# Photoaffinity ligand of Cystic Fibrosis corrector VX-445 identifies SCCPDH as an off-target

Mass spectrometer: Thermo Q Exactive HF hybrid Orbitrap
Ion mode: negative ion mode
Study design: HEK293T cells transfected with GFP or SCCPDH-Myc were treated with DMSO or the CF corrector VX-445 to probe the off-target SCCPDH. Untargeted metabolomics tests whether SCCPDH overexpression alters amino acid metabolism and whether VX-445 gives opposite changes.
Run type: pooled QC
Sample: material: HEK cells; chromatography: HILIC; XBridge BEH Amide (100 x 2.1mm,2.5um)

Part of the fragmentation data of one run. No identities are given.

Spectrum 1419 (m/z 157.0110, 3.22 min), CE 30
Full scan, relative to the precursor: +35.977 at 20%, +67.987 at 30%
[89.024,100|140.882,2|153.890,3]

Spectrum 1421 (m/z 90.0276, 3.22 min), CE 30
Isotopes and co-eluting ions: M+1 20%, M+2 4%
[71.992,10|90.028,100]

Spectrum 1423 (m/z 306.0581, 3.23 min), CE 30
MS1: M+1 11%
[61.988,100|63.023,10|109.873,12|210.004,27|216.965,10|218.143,12|260.182,11|270.293,11|303.361,14]

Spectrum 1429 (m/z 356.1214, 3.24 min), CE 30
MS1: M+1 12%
[51.467,2|65.171,2|72.552,3|89.024,100|120.064,3|128.544,2|161.784,3|209.316,3|209.338,8|303.355,4]

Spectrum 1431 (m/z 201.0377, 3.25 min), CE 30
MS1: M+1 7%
[89.024,100|132.990,3|156.996,3|180.992,4]

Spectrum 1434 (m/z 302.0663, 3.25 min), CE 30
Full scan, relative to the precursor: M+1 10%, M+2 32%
[53.900,44|76.995,45|202.010,61|210.064,100]

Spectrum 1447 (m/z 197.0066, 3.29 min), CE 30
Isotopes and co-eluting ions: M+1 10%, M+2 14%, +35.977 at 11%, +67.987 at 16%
[87.009,100|113.004,3|127.001,6|128.996,5|130.992,4|176.996,9]

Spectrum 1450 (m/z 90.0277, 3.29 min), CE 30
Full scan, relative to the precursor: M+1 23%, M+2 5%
[50.081,12|52.634,9|65.283,11|72.850,11|90.028,100]

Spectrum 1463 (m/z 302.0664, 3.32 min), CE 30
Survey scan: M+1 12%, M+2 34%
[51.701,62|54.430,63|65.482,86|103.691,74|156.118,70|210.082,100|217.471,69]

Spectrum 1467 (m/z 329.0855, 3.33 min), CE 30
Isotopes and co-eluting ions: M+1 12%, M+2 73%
[61.988,100|106.094,45|138.069,49|268.986,71|276.339,49|288.990,52]

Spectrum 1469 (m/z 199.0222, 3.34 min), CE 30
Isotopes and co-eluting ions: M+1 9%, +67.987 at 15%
[87.009,100|89.024,52|129.017,6|132.990,6|170.987,4|178.993,9|199.022,4]

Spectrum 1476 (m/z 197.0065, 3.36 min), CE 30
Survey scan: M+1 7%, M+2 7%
[80.011,2|87.009,100|92.022,2|127.001,6|128.995,3|130.992,3|132.836,2|156.993,2|176.997,6|197.004,8]

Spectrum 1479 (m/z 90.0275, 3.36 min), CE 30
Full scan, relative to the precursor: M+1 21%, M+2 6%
[59.532,12|90.028,100]

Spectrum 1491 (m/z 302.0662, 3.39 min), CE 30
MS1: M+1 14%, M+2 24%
[91.314,44|93.236,52|107.257,67|166.020,52|210.063,100|210.082,94]

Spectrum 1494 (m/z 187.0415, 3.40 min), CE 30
[61.988,6|71.014,5|89.024,6|92.996,10|99.926,14|115.020,54|116.995,18|141.867,25|159.878,16|166.992,23|184.900,5|187.041,100]

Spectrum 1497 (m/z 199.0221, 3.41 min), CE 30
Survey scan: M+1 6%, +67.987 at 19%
[87.009,100|89.024,45|113.878,4|126.978,4|127.001,5|129.016,5|132.991,5|140.106,3|178.992,10]

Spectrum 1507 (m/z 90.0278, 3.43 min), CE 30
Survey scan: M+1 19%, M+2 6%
[57.077,14|60.695,14|79.167,14|81.313,15|90.028,100]

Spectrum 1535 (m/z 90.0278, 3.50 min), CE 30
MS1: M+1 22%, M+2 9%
[53.259,20|56.662,19|67.399,20|73.637,26|73.999,21|83.394,21|90.028,100]

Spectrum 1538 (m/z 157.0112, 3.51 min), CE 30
[71.025,8|89.024,100|97.004,48|114.030,48|116.995,5|134.005,4|137.001,3|140.010,4]

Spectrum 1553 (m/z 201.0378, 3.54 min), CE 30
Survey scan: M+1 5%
[89.024,100|132.989,3|180.992,5|201.039,3]

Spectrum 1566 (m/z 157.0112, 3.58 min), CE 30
[71.025,9|89.024,100|97.004,58|114.030,43]

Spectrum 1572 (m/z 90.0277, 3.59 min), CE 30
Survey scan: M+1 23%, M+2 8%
[55.572,30|69.759,21|71.130,22|85.023,25|90.028,100]

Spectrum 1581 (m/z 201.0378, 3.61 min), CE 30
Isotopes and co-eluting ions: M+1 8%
[89.024,100|137.984,2|180.992,5|201.035,3]

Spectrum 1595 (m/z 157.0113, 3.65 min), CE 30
[59.025,3|71.025,7|72.979,3|89.025,100|97.004,44|114.030,36|116.995,4|137.002,3]

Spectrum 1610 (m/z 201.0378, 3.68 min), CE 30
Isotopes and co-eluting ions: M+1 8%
[67.921,2|89.024,100|160.986,2|180.990,7|181.008,2]

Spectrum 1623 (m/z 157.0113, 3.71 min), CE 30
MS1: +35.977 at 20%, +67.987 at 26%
[59.922,2|89.024,100|95.080,2|97.004,14|114.030,10|116.995,3|120.022,2|125.002,2]

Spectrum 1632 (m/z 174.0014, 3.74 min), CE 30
[61.988,100|89.025,8|95.927,3|146.961,3]

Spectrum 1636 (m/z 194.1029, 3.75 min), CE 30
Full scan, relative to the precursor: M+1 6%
[52.421,57|63.349,53|67.321,52|130.992,100|189.887,61]

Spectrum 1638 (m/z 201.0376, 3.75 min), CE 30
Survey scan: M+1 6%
[89.024,100|160.985,2|180.992,5|201.037,2]

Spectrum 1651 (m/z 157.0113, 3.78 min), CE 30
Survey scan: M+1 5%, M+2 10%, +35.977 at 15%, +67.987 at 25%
[89.024,100|137.002,2]
